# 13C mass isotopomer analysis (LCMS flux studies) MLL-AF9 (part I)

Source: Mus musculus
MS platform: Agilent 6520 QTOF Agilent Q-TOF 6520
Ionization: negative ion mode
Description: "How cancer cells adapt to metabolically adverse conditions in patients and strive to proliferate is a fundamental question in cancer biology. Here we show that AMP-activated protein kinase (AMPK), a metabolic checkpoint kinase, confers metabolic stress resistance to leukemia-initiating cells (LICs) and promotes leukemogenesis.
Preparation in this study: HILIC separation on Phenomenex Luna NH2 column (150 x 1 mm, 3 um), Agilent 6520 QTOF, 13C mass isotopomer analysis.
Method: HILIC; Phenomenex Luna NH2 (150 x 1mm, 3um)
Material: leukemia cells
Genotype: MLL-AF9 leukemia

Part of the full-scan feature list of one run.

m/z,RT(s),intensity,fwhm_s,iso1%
217.001,1365,3.5e3,247,-
119.034,1367,2.8e3,63,-
248.972,1368,1.4e3,8,-
331.096,1369,1.3e3,34,-
439.874,1370,2.4e3,297,-
174.954,1371,2.9e3,49,-
433.893,1374,1.2e3,109,-
436.889,1374,1.2e3,180,-
157.121,1379,1.6e3,48,-
277.930,1383,1.7e3,89,-
288.905,1385,1.4e3,18,-
307.079,1385,1.3e3,8,-
362.893,1386,1.6e3,110,-
286.910,1388,2.7e3,104,-
318.886,1393,2.1e3,103,-
134.893,1397,1.3e3,49,-
335.900,1398,3.1e3,300,-
128.891,1399,2.2e3,325,-
307.077,1402,1.5e3,89,-
207.067,1403,1.9e3,69,-
440.870,1405,4.8e3,327,-
255.231,1405,1.8e3,79,-
275.933,1410,2.0e3,45,-
130.887,1416,2.4e3,341,-
956.975,1416,1.8e3,15,-
156.943,1422,1.4e3,41,-
333.915,1422,1.3e3,78,-
487.279,1428,1.5e3,129,-
207.065,1430,1.5e3,7,-
275.933,1432,1.9e3,173,-
518.848,1433,1.3e3,120,-
288.908,1434,1.6e3,73,-
333.910,1435,1.3e3,12,-
156.945,1438,1.4e3,21,-
442.869,1441,1.4e3,289,-
388.129,1441,1.4e3,24,-
292.889,1443,1.8e3,96,-
214.912,1444,2.9e3,213,-
278.928,1445,1.2e3,59,-
277.930,1447,1.5e3,21,-
234.921,1452,2.6e3,160,-
616.233,1453,1.6e3,138,-
503.272,1453,1.2e3,123,-
249.036,1454,1.4e3,17,-
315.902,1455,1.2e3,46,-
249.033,1465,1.4e3,6,-
195.809,1465,1.3e3,69,-
263.004,1466,1.5e3,41,-
255.231,1473,1.7e3,29,-
249.036,1477,1.3e3,42,-
119.034,1486,2.5e3,102,-
156.943,1489,1.7e3,92,-
396.863,1492,2.6e3,224,-
255.228,1493,1.4e3,9,-
277.930,1495,1.4e3,79,-
195.808,1501,1.2e3,26,-
207.067,1513,1.8e3,124,-
263.003,1513,1.6e3,44,-
379.904,1513,1.6e3,11,-
134.893,1519,1.4e3,70,-
249.035,1524,1.5e3,27,-
155.943,1526,1.4e3,11,-
234.921,1529,2.6e3,99,-
379.905,1530,1.7e3,7,-
338.894,1539,2.5e3,241,-
119.034,1541,2.7e3,149,-
487.281,1544,1.4e3,7,-
337.896,1546,3.2e3,267,-
249.037,1555,1.5e3,49,-
263.003,1555,1.4e3,18,-
315.904,1559,1.3e3,73,-
263.005,1562,1.6e3,15,-
155.945,1568,2.2e3,235,-
315.901,1569,1.3e3,18,-
263.003,1573,1.7e3,14,-
209.932,1573,1.4e3,91,-
214.912,1574,2.6e3,107,-
422.105,1574,1.4e3,16,-
173.955,1575,3.7e3,190,-
174.954,1575,3.6e3,221,-
288.907,1575,1.7e3,154,-
329.092,1576,1.4e3,58,-
286.910,1577,4.0e3,182,-
310.900,1577,1.5e3,27,-
233.922,1578,3.2e3,212,-
634.253,1580,1.4e3,5,-
466.133,1581,1.4e3,7,-
292.890,1582,3.6e3,33,-
197.806,1582,1.8e3,26,-
541.282,1582,1.3e3,32,-
545.281,1582,1.2e3,12,53
210.930,1583,4.4e3,299,-
543.273,1583,1.6e3,8,-
489.266,1583,1.5e3,12,-
338.893,1583,1.2e3,10,-
162.837,1584,2.6e3,96,-
721.341,1585,2.2e3,15,48
703.334,1586,2.6e3,12,56
621.281,1586,1.8e3,10,56
591.235,1586,1.4e3,5,-
710.328,1586,1.3e3,6,-
519.264,1586,1.2e3,19,-
173.957,1587,3.1e3,28,-
707.353,1587,3.0e3,26,-
678.308,1587,2.6e3,9,-
680.315,1587,2.5e3,12,-
694.332,1587,1.4e3,21,-
268.155,1588,3.0e3,6,-
705.343,1588,2.9e3,17,-
681.335,1588,1.9e3,45,-
708.341,1588,1.8e3,15,-
156.943,1588,1.8e3,62,-
696.317,1588,1.6e3,14,-
769.357,1588,1.5e3,7,-
649.321,1588,1.5e3,17,-
634.276,1588,1.3e3,5,-
739.349,1589,2.4e3,9,62
738.344,1589,2.0e3,13,-
692.330,1589,1.9e3,9,-
736.355,1589,1.8e3,10,-
682.318,1589,1.8e3,17,-
737.353,1589,1.8e3,15,-
683.328,1589,1.7e3,17,-
719.342,1589,1.6e3,10,73
694.321,1589,1.6e3,14,-
874.392,1589,1.4e3,9,-
534.215,1589,1.3e3,16,-
679.334,1590,1.8e3,33,-
713.329,1590,1.6e3,15,-
838.421,1590,1.5e3,27,-
219.844,1590,1.5e3,35,-
514.287,1590,1.5e3,11,-
770.355,1590,1.2e3,8,-
812.389,1590,1.2e3,10,-
723.348,1591,2.2e3,16,-
711.336,1591,2.0e3,30,-
855.426,1591,2.0e3,23,61
329.231,1591,1.5e3,5,-
620.286,1591,1.4e3,5,-
765.373,1591,1.4e3,16,-
794.378,1591,1.4e3,11,70
797.381,1591,1.3e3,7,70
550.121,1591,1.2e3,6,-
709.348,1592,2.6e3,25,-
839.414,1592,2.0e3,29,67
725.345,1592,1.8e3,17,-
710.341,1592,1.7e3,18,-
712.334,1592,1.6e3,18,-
548.128,1592,1.5e3,6,-
813.398,1592,1.4e3,25,-
853.420,1592,1.4e3,12,-
767.367,1592,1.4e3,21,79
756.374,1592,1.3e3,31,-
293.175,1593,5.0e3,7,-
160.840,1593,2.7e3,50,-
662.313,1593,2.4e3,8,-
693.338,1593,2.3e3,14,-
727.346,1593,1.8e3,10,56
721.351,1593,1.5e3,8,-
661.369,1594,2.8e3,43,-
837.423,1594,2.8e3,24,-
675.337,1594,1.8e3,41,-
692.343,1594,1.7e3,29,-
666.318,1594,1.6e3,13,65
646.309,1594,1.5e3,31,-
871.424,1594,1.4e3,17,-
329.148,1594,1.3e3,6,-
695.333,1595,1.7e3,34,-
474.226,1595,1.5e3,8,-
783.386,1595,1.4e3,23,-
676.329,1595,1.4e3,35,-
949.427,1595,1.4e3,11,-
685.324,1595,1.2e3,29,-
527.277,1596,2.1e3,57,48
741.355,1596,1.6e3,24,-
530.285,1596,1.6e3,12,-
634.265,1596,1.5e3,21,-
199.803,1596,1.4e3,30,-
713.338,1596,1.4e3,33,-
831.370,1596,1.3e3,19,-
486.249,1597,2.7e3,58,-
873.407,1597,2.0e3,23,57
471.256,1597,1.9e3,12,-
729.354,1597,1.3e3,43,-
789.352,1597,1.3e3,19,-
284.151,1597,1.2e3,6,-
689.349,1598,3.3e3,35,53
753.374,1598,2.9e3,33,60
472.248,1598,2.9e3,63,-
681.339,1598,1.9e3,11,-
976.312,1598,1.5e3,7,-
458.218,1598,1.5e3,22,-
949.440,1598,1.3e3,7,-
330.973,1599,1.8e3,9,-
662.325,1599,1.8e3,6,-
477.259,1599,1.8e3,44,-
965.429,1599,1.2e3,28,-
195.810,1600,2.4e3,52,-
677.336,1600,2.0e3,43,-
351.227,1600,2.0e3,7,-
